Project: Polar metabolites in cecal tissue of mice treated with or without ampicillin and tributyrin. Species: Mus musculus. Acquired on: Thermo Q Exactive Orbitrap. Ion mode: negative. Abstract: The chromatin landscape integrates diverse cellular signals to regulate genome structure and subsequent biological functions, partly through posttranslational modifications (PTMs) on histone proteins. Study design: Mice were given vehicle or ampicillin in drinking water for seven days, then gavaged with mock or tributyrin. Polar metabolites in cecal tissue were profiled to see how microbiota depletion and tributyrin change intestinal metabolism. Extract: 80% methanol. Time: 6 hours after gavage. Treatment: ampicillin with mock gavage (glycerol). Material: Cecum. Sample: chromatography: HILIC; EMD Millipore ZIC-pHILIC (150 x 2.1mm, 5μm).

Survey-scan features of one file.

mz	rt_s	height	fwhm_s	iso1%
643.198	985	3.6e4	16	20
201.052	987	5.7e4	14	-
303.013	987	3.7e4	18	-
104.035	989	8.4e4	89	-
223.973	989	4.3e4	18	-
61.008	989	3.6e4	18	-
207.999	991	1.6e5	22	-
128.960	991	1.0e5	102	-
319.115	991	9.8e4	16	18
233.078	991	8.0e4	14	-
185.007	991	6.5e4	42	-
231.028	991	3.4e4	16	-
229.012	993	1.5e5	26	7
483.126	993	6.1e4	20	23
160.025	995	2.1e5	16	5
131.035	995	9.9e4	29	-
170.021	995	3.9e4	22	-
84.991	997	9.4e4	29	-
60.977	997	3.8e4	27	-
291.072	998	2.3e5	14	11
255.985	998	7.4e4	21	-
116.929	998	6.3e4	31	-
221.060	998	5.5e4	14	-
219.062	998	4.6e4	18	-
172.958	998	3.4e4	16	-
644.182	999	7.3e4	18	24
322.044	1000	4.7e4	18	-
61.008	1000	4.1e4	12	-
60.978	1000	3.4e4	8	-
194.997	1002	7.4e4	22	-
256.977	1002	5.0e4	21	-
237.989	1002	4.9e4	14	-
123.902	1004	9.7e4	23	-
443.141	1005	4.2e4	19	20
259.022	1006	2.6e5	17	8
167.002	1006	1.3e5	13	-
387.115	1006	8.4e4	19	-
107.036	1006	6.4e4	15	-
341.109	1006	5.8e4	19	-
273.007	1008	2.5e5	15	14
125.900	1008	3.5e4	21	-
549.168	1009	1.5e5	21	25
525.035	1009	3.9e4	17	26
480.156	1009	3.4e4	15	25
699.117	1009	3.3e4	13	23
315.022	1010	3.6e4	17	-
439.086	1010	1.8e5	15	-
806.234	1010	1.8e5	21	30
597.056	1010	5.3e4	17	29
519.157	1010	4.4e4	25	25
541.030	1012	2.0e5	19	21
795.182	1012	7.6e4	22	-
497.115	1012	4.3e4	19	24
673.201	1012	3.3e4	21	28
832.184	1012	3.3e4	21	-
182.997	1014	2.9e5	15	-
433.044	1014	3.4e4	15	-
861.169	1014	2.2e5	22	-
691.211	1014	1.1e5	17	-
841.170	1014	7.1e4	21	-
733.204	1014	6.1e4	21	-
780.212	1014	3.6e4	21	35
72.998	1016	1.7e5	13	-
109.041	1016	1.6e5	56	-
123.902	1016	9.2e4	38	-
133.064	1016	7.1e4	9	-
203.104	1016	4.0e4	13	-
61.008	1016	3.6e4	13	-
560.140	1016	1.4e5	19	22
831.180	1016	9.9e4	22	-
785.174	1016	6.8e4	22	25
847.153	1016	6.8e4	22	29
701.192	1016	5.0e4	17	36
835.213	1016	3.7e4	17	35
790.230	1016	3.5e4	22	31
168.991	1017	9.4e4	19	-
779.208	1018	1.2e5	22	-
799.237	1018	1.2e5	13	32
862.173	1018	6.0e4	21	49
692.214	1018	3.6e4	19	37
687.197	1018	3.3e4	19	29
132.964	1019	8.7e4	17	-
59.014	1019	7.2e4	25	-
98.974	1019	6.7e4	46	-
353.073	1019	5.5e4	24	-
629.135	1020	9.8e4	17	24
72.993	1021	1.6e5	21	-
103.040	1021	1.3e5	28	-
126.031	1021	1.2e5	190	-
275.022	1021	9.1e4	13	-
133.064	1025	8.4e4	9	-
210.008	1025	5.0e4	23	-
289.033	1025	4.5e4	19	-
61.009	1025	3.9e4	9	-
153.000	1027	1.3e5	27	-
125.036	1027	1.0e5	36	-
292.923	1027	3.2e4	23	-
72.998	1029	1.5e5	14	-
88.040	1029	1.2e5	180	-
216.928	1029	9.0e4	68	-
107.036	1029	7.7e4	6	-
198.918	1029	6.0e4	66	-
772.220	1029	4.0e4	31	33
192.051	1031	1.4e5	14	-
232.902	1031	5.0e4	66	-
314.905	1031	4.8e4	23	-
61.008	1031	3.7e4	6	-
535.038	1031	2.2e5	18	17
625.950	1031	6.9e4	18	12
527.971	1031	5.5e4	19	11
573.964	1031	4.8e4	21	23
254.913	1033	7.6e4	20	-
74.025	1033	7.4e4	20	-
402.995	1033	6.6e4	14	-
196.895	1033	6.4e4	18	-
189.052	1033	4.7e4	16	-
641.922	1033	4.0e4	19	14
296.008	1035	2.7e5	70	-
96.960	1035	5.2e4	27	-
60.977	1035	3.8e4	54	-
194.997	1035	3.3e4	18	-
543.945	1035	3.2e4	19	-
106.041	1037	3.1e5	8	-
193.035	1037	1.0e5	20	-
107.036	1037	9.7e4	6	-
174.947	1037	9.1e4	66	-
261.007	1037	7.8e4	18	-
146.010	1037	6.7e4	16	-
277.002	1037	4.8e4	14	-
371.062	1037	4.8e4	16	27
170.997	1037	4.6e4	33	-
181.072	1037	4.0e4	93	-
685.008	1037	1.1e5	16	18
700.982	1037	5.8e4	16	22
722.964	1037	3.5e4	18	15
706.990	1037	3.2e4	16	19
89.941	1039	3.4e4	202	-
587.031	1039	9.1e4	16	19
603.005	1039	4.6e4	16	21
149.045	1040	3.4e4	18	-
481.050	1041	4.6e4	16	14
59.014	1042	5.5e4	31	-
362.051	1044	1.8e5	16	11
202.997	1044	6.7e4	65	-
159.979	1044	3.4e4	87	-
241.012	1044	3.2e4	10	-
205.036	1044	3.2e4	35	-
549.168	1045	5.6e4	18	21
75.009	1046	2.9e5	612	-
423.022	1046	4.0e4	14	-
228.997	1046	3.3e4	18	-
439.054	1047	9.6e4	18	17
72.998	1048	8.7e4	16	-
182.997	1050	9.3e4	20	-
242.034	1050	8.9e4	18	-
404.014	1050	3.3e4	16	-
742.070	1051	9.5e4	18	27
125.036	1052	1.0e5	189	-
145.051	1052	3.8e4	23	-
68.014	1052	3.5e4	16	-
152.002	1054	2.7e5	16	-
259.022	1056	2.9e5	19	8
132.030	1056	8.7e4	19	-
175.036	1056	8.5e4	18	-
221.030	1056	8.2e4	18	-
213.007	1058	4.8e4	23	-
228.071	1062	6.8e4	710	-
130.984	1062	4.2e4	75	-
322.078	1062	3.5e4	16	-
515.126	1062	5.2e4	23	22
72.998	1064	9.9e4	19	-
217.977	1064	6.7e4	18	-
188.982	1064	6.1e4	19	-
318.094	1064	3.8e4	14	-
103.040	1066	1.3e5	41	-
184.986	1068	2.7e5	31	-
106.041	1068	2.4e5	21	-
112.052	1068	1.9e5	12	-
307.151	1068	4.3e4	33	-
125.900	1068	3.7e4	20	-
827.269	1068	2.3e5	18	36
873.274	1068	1.3e5	18	36
203.020	1070	2.8e5	18	9
118.999	1070	1.4e5	21	-
61.008	1070	3.9e4	29	-
243.062	1072	1.7e5	18	-
261.073	1072	1.5e5	14	-
170.991	1076	2.1e5	21	-
289.068	1076	1.4e5	14	12
271.057	1076	9.4e4	16	-
180.931	1076	6.8e4	107	-
59.014	1076	4.4e4	25	-
744.085	1076	5.7e4	18	26
546.076	1076	4.6e4	16	37
165.040	1078	1.9e5	37	-
147.030	1078	1.8e5	62	-
120.994	1078	6.2e4	20	-
149.009	1078	4.6e4	19	-
128.960	1080	1.8e5	57	-
230.997	1080	1.1e5	21	-
